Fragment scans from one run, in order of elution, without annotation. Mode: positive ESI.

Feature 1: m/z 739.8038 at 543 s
# mz,RelativeIntensity [%]
200.953,6
226.957,4
307.265,4
336.930,3
640.054,3
640.386,6
640.717,3
675.519,4
695.442,12
695.775,16
696.114,8
696.445,4
708.473,3
739.803,100

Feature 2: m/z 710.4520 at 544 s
# mz,RelativeIntensity [%]
200.954,2
307.266,2
541.376,3
585.403,2
610.699,10
611.032,9
611.364,4
611.702,3
666.095,3
666.419,2
707.461,9
707.963,6
708.473,23
710.451,100

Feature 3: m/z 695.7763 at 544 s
# mz,RelativeIntensity [%]
158.964,4
216.925,5
226.952,7
307.265,3
352.909,1
497.353,3
541.373,2
585.398,2
596.023,10
596.358,8
596.696,2
597.029,3
693.457,1
695.775,100

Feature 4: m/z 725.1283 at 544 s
# mz,RelativeIntensity [%]
158.964,2
200.954,2
409.294,3
413.273,2
497.346,6
541.371,3
581.349,2
625.377,3
625.706,2
680.764,14
681.103,8
681.431,7
723.474,2
725.126,100

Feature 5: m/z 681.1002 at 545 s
# mz,RelativeIntensity [%]
158.964,3
200.953,3
226.953,4
307.265,3
413.267,3
497.353,2
541.375,4
581.349,8
581.683,11
582.018,5
582.353,3
678.454,3
679.426,2
681.101,100

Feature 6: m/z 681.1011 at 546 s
# mz,RelativeIntensity [%]
216.924,4
226.953,3
453.323,2
497.353,4
498.348,3
541.373,6
581.346,6
581.681,5
582.027,4
582.350,2
637.071,3
677.438,2
679.443,3
681.101,100

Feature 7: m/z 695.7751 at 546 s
# mz,RelativeIntensity [%]
158.963,5
200.955,3
216.924,9
218.921,3
226.953,10
453.321,5
497.351,9
541.378,7
651.416,4
651.749,5
663.435,4
664.446,4
664.947,4
695.776,100

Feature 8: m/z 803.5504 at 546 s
# mz,RelativeIntensity [%]
90.976,16
158.967,35
200.954,59
226.956,26
326.900,16
413.270,100
414.270,19
774.517,59
775.017,20
777.490,20
777.818,35
778.161,30
801.515,17
803.549,28

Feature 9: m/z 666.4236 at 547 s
# mz,RelativeIntensity [%]
158.965,4
200.952,8
226.952,5
311.298,4
453.321,4
497.347,9
498.351,4
541.368,3
622.401,3
632.418,3
663.433,16
663.938,12
664.447,42
666.423,100

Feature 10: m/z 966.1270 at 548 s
# mz,RelativeIntensity [%]
158.965,2
200.953,1
226.954,2
307.265,2
352.914,1
816.500,3
817.008,3
817.496,2
899.586,9
900.089,8
900.586,4
901.089,2
929.115,1
966.128,100

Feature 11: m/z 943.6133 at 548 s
# mz,RelativeIntensity [%]
158.964,1
200.953,1
226.953,3
307.266,2
336.931,1
794.488,4
794.992,3
795.493,1
795.990,1
877.572,4
878.071,4
878.579,1
906.584,1
943.612,100

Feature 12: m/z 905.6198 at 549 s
# mz,RelativeIntensity [%]
199.168,1
200.953,1
226.952,3
307.265,1
362.930,1
430.914,1
834.041,1
877.568,4
878.068,2
878.573,1
901.583,2
902.090,1
902.587,1
905.619,100

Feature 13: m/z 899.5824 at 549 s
# mz,RelativeIntensity [%]
200.953,1
226.952,3
227.202,1
307.264,3
352.906,1
420.900,1
488.889,1
750.455,6
750.954,4
751.464,2
833.548,1
834.045,2
863.562,1
899.582,100

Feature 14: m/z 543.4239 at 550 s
# mz,RelativeIntensity [%]
64.979,16
90.977,8
132.992,5
158.966,14
200.951,100
216.923,12
226.878,12
252.878,13
256.265,6
294.868,7
311.292,7
540.535,9
541.406,7
543.425,49

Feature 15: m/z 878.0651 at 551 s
# mz,RelativeIntensity [%]
200.952,2
226.950,3
307.261,2
336.926,3
728.445,7
728.940,4
729.439,2
811.523,3
812.023,2
840.548,3
841.048,2
841.551,2
876.550,4
878.065,100

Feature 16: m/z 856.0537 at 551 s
# mz,RelativeIntensity [%]
199.168,4
226.950,4
227.201,5
307.264,1
310.927,2
378.912,3
446.896,2
514.890,1
706.427,7
706.932,6
707.430,2
818.529,1
819.041,2
856.053,100

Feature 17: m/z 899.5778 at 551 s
# mz,RelativeIntensity [%]
158.963,4
200.952,3
226.951,14
307.261,3
420.898,3
488.883,4
750.445,4
750.950,3
833.545,11
834.038,12
834.544,7
862.563,4
863.061,3
899.580,100

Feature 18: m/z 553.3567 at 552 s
# mz,RelativeIntensity [%]
128.950,1
158.962,2
184.887,2
216.918,2
226.947,3
242.841,1
339.322,1
550.622,13
551.628,9
553.356,100

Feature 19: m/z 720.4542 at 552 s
# mz,RelativeIntensity [%]
158.961,1
174.953,1
200.948,1
226.947,1
227.198,3
228.200,1
310.926,1
320.863,1
378.907,1
686.447,2
686.954,1
687.456,1
718.774,28
720.453,100

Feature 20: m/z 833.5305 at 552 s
# mz,RelativeIntensity [%]
158.960,2
226.948,7
307.259,2
362.922,2
684.407,8
684.908,6
685.410,5
762.787,2
763.134,2
763.476,2
796.509,5
797.014,6
797.521,3
833.531,100

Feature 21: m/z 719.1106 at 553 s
# mz,RelativeIntensity [%]
158.962,4
174.949,6
200.949,8
216.921,4
226.947,4
227.194,10
242.935,4
320.857,5
378.911,5
683.412,7
683.918,7
686.456,4
686.955,4
719.108,100

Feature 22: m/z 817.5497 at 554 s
# mz,RelativeIntensity [%]
200.949,1
216.918,1
226.945,1
752.480,1
789.501,1
792.476,1
817.547,100

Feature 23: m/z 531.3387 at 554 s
# mz,RelativeIntensity [%]
158.961,4
190.923,2
200.948,13
283.255,3
531.339,100

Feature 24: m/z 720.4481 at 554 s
# mz,RelativeIntensity [%]
158.960,5
200.951,8
216.920,7
226.947,9
227.197,6
242.935,6
307.256,10
310.921,11
320.857,5
378.912,5
686.444,18
686.947,12
718.770,100
720.448,81

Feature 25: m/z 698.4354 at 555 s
# mz,RelativeIntensity [%]
158.961,1
226.946,4
227.195,2
598.352,1
664.433,1
664.933,1
665.440,1
674.742,2
675.076,2
675.407,1
675.740,1
695.754,1
698.435,100

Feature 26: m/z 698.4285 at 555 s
# mz,RelativeIntensity [%]
90.975,1
158.957,2
218.914,1
226.945,5
227.194,2
664.425,2
664.933,2
665.432,1
674.731,7
675.072,7
675.404,4
675.741,2
695.424,1
698.428,100

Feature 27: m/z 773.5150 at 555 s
# mz,RelativeIntensity [%]
226.944,1
773.515,100

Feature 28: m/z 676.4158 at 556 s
# mz,RelativeIntensity [%]
200.945,3
227.195,2
336.916,1
656.060,1
656.401,1
674.734,6
676.415,100

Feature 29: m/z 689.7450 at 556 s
# mz,RelativeIntensity [%]
158.961,8
216.914,16
226.944,25
227.194,8
654.405,41
654.906,27
655.405,9
670.727,6
671.067,8
686.437,71
686.935,58
687.436,39
687.937,7
689.749,100

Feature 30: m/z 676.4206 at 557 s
# mz,RelativeIntensity [%]
158.959,1
200.946,7
227.195,3
336.918,2
642.416,1
656.065,2
656.400,1
656.732,1
674.740,7
676.420,100

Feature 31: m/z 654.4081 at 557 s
# mz,RelativeIntensity [%]
227.196,2
654.407,100

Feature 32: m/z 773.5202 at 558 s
# mz,RelativeIntensity [%]
158.959,10
200.946,6
226.945,32
294.931,6
307.256,5
362.918,12
654.406,6
654.909,6
704.428,9
742.459,5
748.111,6
748.452,9
770.486,4
773.523,100

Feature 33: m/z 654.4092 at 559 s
# mz,RelativeIntensity [%]
200.946,1
227.196,3
654.409,100

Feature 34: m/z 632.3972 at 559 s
# mz,RelativeIntensity [%]
226.947,1
227.195,3
612.046,1
612.377,1
630.718,1
632.397,100

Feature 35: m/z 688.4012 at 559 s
# mz,RelativeIntensity [%]
90.976,5
158.962,11
200.948,6
216.921,9
226.945,22
352.888,4
632.400,4
654.409,85
654.909,59
655.410,28
655.910,7
685.474,40
685.935,10
686.444,100

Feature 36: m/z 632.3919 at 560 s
# mz,RelativeIntensity [%]
226.945,1
227.193,2
612.038,1
612.375,1
632.392,100

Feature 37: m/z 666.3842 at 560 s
# mz,RelativeIntensity [%]
200.946,5
226.946,4
227.195,3
632.391,100
632.893,78
633.395,33
633.894,9
634.395,3
663.411,7
664.420,10

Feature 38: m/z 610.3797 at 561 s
# mz,RelativeIntensity [%]
200.946,1
227.194,2
610.379,100

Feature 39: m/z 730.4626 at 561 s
# mz,RelativeIntensity [%]
200.948,3
226.946,4
252.871,2
320.856,3
388.842,2
610.380,6
610.886,2
632.387,3
698.432,6
698.932,4
704.421,3
727.449,2
727.948,3
730.461,100

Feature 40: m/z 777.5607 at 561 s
# mz,RelativeIntensity [%]
200.945,4
226.945,3
610.376,9
610.878,4
708.459,3
774.486,44
774.988,43
775.529,100
775.990,9
777.558,33

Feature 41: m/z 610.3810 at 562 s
# mz,RelativeIntensity [%]
200.947,1
227.194,2
610.381,100

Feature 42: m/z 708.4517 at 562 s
# mz,RelativeIntensity [%]
200.947,9
307.252,3
336.920,2
610.381,12
610.881,12
611.377,3
660.069,2
676.422,13
676.919,9
677.418,6
689.419,2
689.746,3
705.435,2
708.451,100

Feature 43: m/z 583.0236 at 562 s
# mz,RelativeIntensity [%]
184.883,5
200.947,3
227.195,47
228.198,4
242.840,4
252.871,4
310.828,3
453.306,3
497.332,11
498.341,5
541.362,10
581.257,3
581.340,6
583.023,100

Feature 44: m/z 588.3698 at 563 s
# mz,RelativeIntensity [%]
227.195,2
568.012,1
588.368,100

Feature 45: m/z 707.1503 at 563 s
# mz,RelativeIntensity [%]
200.946,20
226.948,5
307.258,8
336.919,7
588.368,25
588.867,13
589.370,6
610.376,9
610.889,4
676.416,14
676.915,9
704.083,7
705.423,5
707.149,100

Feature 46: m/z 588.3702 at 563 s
# mz,RelativeIntensity [%]
227.195,2
588.370,100

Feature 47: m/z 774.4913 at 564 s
# mz,RelativeIntensity [%]
158.960,1
200.948,2
226.947,2
307.257,2
308.255,1
588.370,1
588.871,1
625.370,14
625.869,8
626.377,4
626.877,2
754.787,1
774.491,100

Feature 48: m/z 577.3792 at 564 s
# mz,RelativeIntensity [%]
227.194,100
228.198,15
553.338,7
553.675,10
554.009,8
575.360,4

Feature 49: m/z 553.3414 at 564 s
# mz,RelativeIntensity [%]
158.960,7
184.884,4
216.917,7
226.946,8
227.194,48
228.198,5
497.333,15
498.332,7
541.360,22
542.360,5
550.617,23
551.341,6
551.616,9
553.340,100

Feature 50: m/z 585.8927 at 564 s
# mz,RelativeIntensity [%]
158.959,4
184.884,7
200.948,7
216.920,4
227.195,100
228.199,11
252.871,6
488.283,10
488.780,6
538.663,3
538.998,6
582.364,4
583.023,4

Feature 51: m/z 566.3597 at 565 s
# mz,RelativeIntensity [%]
227.195,1
566.359,100

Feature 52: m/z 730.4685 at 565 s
# mz,RelativeIntensity [%]
226.948,1
307.254,1
321.235,1
566.360,2
566.861,1
581.347,18
581.849,12
582.351,4
582.848,1
730.469,100

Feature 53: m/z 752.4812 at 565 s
# mz,RelativeIntensity [%]
216.918,1
226.947,2
352.891,1
497.329,1
541.361,1
566.363,3
566.857,1
603.362,12
603.861,9
604.364,3
604.867,1
686.964,1
750.968,1
752.481,100

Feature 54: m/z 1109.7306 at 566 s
# mz,RelativeIntensity [%]
227.196,1
1109.732,100

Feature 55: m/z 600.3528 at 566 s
# mz,RelativeIntensity [%]
200.948,7
226.944,2
566.360,100
566.861,69
567.364,24
567.862,5
597.423,11
598.423,5

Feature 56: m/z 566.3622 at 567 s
# mz,RelativeIntensity [%]
158.961,1
226.947,2
227.195,1
566.362,100

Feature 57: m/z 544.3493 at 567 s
# mz,RelativeIntensity [%]
227.196,1
544.349,100

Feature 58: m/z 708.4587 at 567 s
# mz,RelativeIntensity [%]
200.949,2
226.947,1
307.260,1
336.921,1
544.349,2
544.853,1
545.350,1
559.336,18
559.837,11
560.343,4
560.843,1
705.449,1
708.459,100

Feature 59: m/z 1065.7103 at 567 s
# mz,RelativeIntensity [%]
227.196,1
1065.711,100

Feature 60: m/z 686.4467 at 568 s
# mz,RelativeIntensity [%]
307.259,1
321.234,1
537.323,18
537.825,11
538.328,5
538.830,1
544.345,1
686.445,100

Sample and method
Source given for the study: Marine Sediment
Acquired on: impact
Material: marine reef sediment
Method: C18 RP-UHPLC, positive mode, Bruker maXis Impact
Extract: 50% methanol
Title: SEED Sediment Samples Dec 2018
Tags: Marine Sediment, Reef, Soil
